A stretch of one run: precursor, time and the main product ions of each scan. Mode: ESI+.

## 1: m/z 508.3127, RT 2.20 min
over 70%: 508.3165. 30 to 70%: 126.0540 169.1334 215.1388 312.1920. 10 to 30%: 197.1256 217.1203 294.1828 313.2054 409.2433. up to 10%: 141.1442 156.0622 167.1153 173.0190 187.9510 193.1044 196.0963 198.1331 214.2366 216.1443 255.1471 346.0045 352.0507 352.7613 356.9584 363.0705 367.9608 383.1609 385.2343 410.2565 412.9171 421.4953 449.9550 460.2656 462.0806 506.2671.

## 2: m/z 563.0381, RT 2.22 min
over 70%: 293.0146. 10 to 30%: 271.0322 294.0150 311.0220. up to 10%: 140.0656 173.0342 217.1184 221.9266 249.9785 265.1143 266.0279 272.0335 295.0088 295.1135 297.0028 300.0487 307.0000 334.0520 344.9920 346.9897 357.1015 363.0082 385.0289 394.1922 400.1333 402.0466 402.9107 428.2856 428.8534 439.1762 457.0804 482.0714 497.0490 518.9611 519.8232 559.2867.

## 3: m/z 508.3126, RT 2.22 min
over 70%: 312.1946 508.3181. 30 to 70%: 169.1341 215.1371 409.2462. 10 to 30%: 187.1419 195.1151 197.1257 204.0868 216.1365 271.0354 273.0921 312.0271 313.1942 363.0151 363.2498 405.0539 410.2408 471.0377 502.1945. up to 10%: 126.0499 156.0134 239.1251 271.9679 312.1431 328.1153 329.8950 371.6725 373.0082 377.9633 422.9426 430.9962 448.9644 481.0381 486.7176 500.7103.

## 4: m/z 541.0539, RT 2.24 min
over 70%: 271.0291. 30 to 70%: 156.0117. 10 to 30%: 273.0309. up to 10%: 140.9207 157.0142 157.9995 204.0839 221.0359 226.0993 229.0950 258.0146 265.0556 269.1460 272.0395 274.0035 275.0944 300.8780 319.9545 334.1493 345.0003 346.6509 363.0068 364.0127 371.2389 388.0148 408.9774 413.2129 415.4710 424.2138 447.7191 449.2654 451.0485 473.7885 507.1461 538.2213 538.9084.

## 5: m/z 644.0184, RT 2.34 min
over 70%: 644.0119. 10 to 30%: 641.4953. up to 10%: 162.0530 199.1030 222.9633 239.0433 252.9964 283.9871 284.9337 285.1227 314.9443 321.9759 331.6581 346.0683 375.3557 377.4078 388.0827 394.4655 399.7596 419.5091 447.2055 456.3721 460.8650 480.7014 490.0192 493.6022 494.2703 495.1037 516.0233 558.5644 561.1191 571.3069 586.3333 597.1994 622.0426 638.9530.

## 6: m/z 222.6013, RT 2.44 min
over 70%: 214.0896. 10 to 30%: 166.1227 178.0752 200.0949 205.0842. up to 10%: 81.0696 82.0653 86.9891 93.0687 118.0273 122.9206 123.0806 137.0917 141.9601 154.9565 176.0130 178.0191 188.0860 191.0361 197.0791 198.2093 201.0296 208.9540 214.9845 215.0957 216.0902.

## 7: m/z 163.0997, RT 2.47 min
over 70%: 163.0997. up to 10%: 80.0505 81.0513 81.0733 82.0634 83.0679 98.9911 103.0551 108.0852 115.0249 115.0561 118.0547 118.9934 139.9834 140.0304 142.0760 144.9744 146.0570 158.0651 159.0653 160.0740 161.0819.

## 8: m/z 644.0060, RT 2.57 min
over 70%: 644.0132. 10 to 30%: 155.0709 373.2257 444.5274 602.0437 621.8605 622.0240 625.4660 640.9359 641.0042. up to 10%: 124.0403 173.0082 216.0346 231.9221 232.0558 243.9855 326.2267 334.9518 347.0875 359.9976 362.0368 398.9848 414.9877 418.7703 419.2107 435.3180 470.0257 503.0341 505.0773 522.0099 523.0947 533.2009 542.0138 593.6357 628.1928 639.9289.

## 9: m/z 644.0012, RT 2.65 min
over 70%: 641.0109. 30 to 70%: 145.0513 182.0835 199.9872 214.1264 217.1339 244.9279 246.9030 256.9192 298.0665 324.9573 337.1079 343.0291 380.9696 390.1644 405.0445 414.9217 415.9702 465.5572 465.9933 502.3166 540.0567 547.2980 547.5060 550.9956 553.6526 582.0284 602.0301 634.8591 637.9850 641.3802 641.4955. 10 to 30%: 193.1229 214.9572 321.0815 504.2871.

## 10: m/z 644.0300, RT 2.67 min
over 70%: 139.0008 333.0899 485.0692 574.1571 601.9930 602.0255 641.0039 641.5062. 30 to 70%: 91.0360 111.0124 163.0406 170.0890 207.1156 216.1342 217.1143 237.1351 269.0452 287.9885 335.0022 353.0115 361.1315 398.1786 430.4320 436.0416 441.4699 453.0329 457.9441 462.2501 463.0013 465.8464 486.9808 487.1442 503.8412 538.0598 546.1626 622.0384.

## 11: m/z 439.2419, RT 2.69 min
over 70%: 147.0434 292.2024. 30 to 70%: 204.1010 439.2403. 10 to 30%: 119.0510 148.0479 204.0671 206.1151 275.1731 293.2009 323.0940. up to 10%: 120.0547 129.1402 132.0648 155.1214 157.1340 181.1026 205.1080 217.9992 218.1164 227.9261 249.0063 277.1870 282.0914 291.0695 294.2229 318.1779 336.0398 338.9547 345.8575 347.1357 347.1893 367.1636 417.0823 422.1986 423.1868.

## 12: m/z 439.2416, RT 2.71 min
over 70%: 147.0437 204.1022 292.2037. 30 to 70%: 275.1776 439.2441. 10 to 30%: 148.0494 201.0558 221.1296 256.0576 291.0696 323.0923 422.1538. up to 10%: 119.0483 120.0799 130.0252 146.1665 218.1212 220.0472 237.0620 253.1154 263.0683 265.0880 274.1884 276.1772 277.0712 292.0752 292.1475 293.2035 298.1054 318.1817 319.1834 324.1057 393.0038 394.0028 394.1773 423.1615.

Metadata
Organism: Homo sapiens
Mass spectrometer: impact
Time: day 18
Method: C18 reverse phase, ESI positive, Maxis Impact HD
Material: feces
Extract: ethanol-water (9:1)
Clinical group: healthy
Title: Malawi Legume Study
Tags: Stool, metabolomics
MassIVE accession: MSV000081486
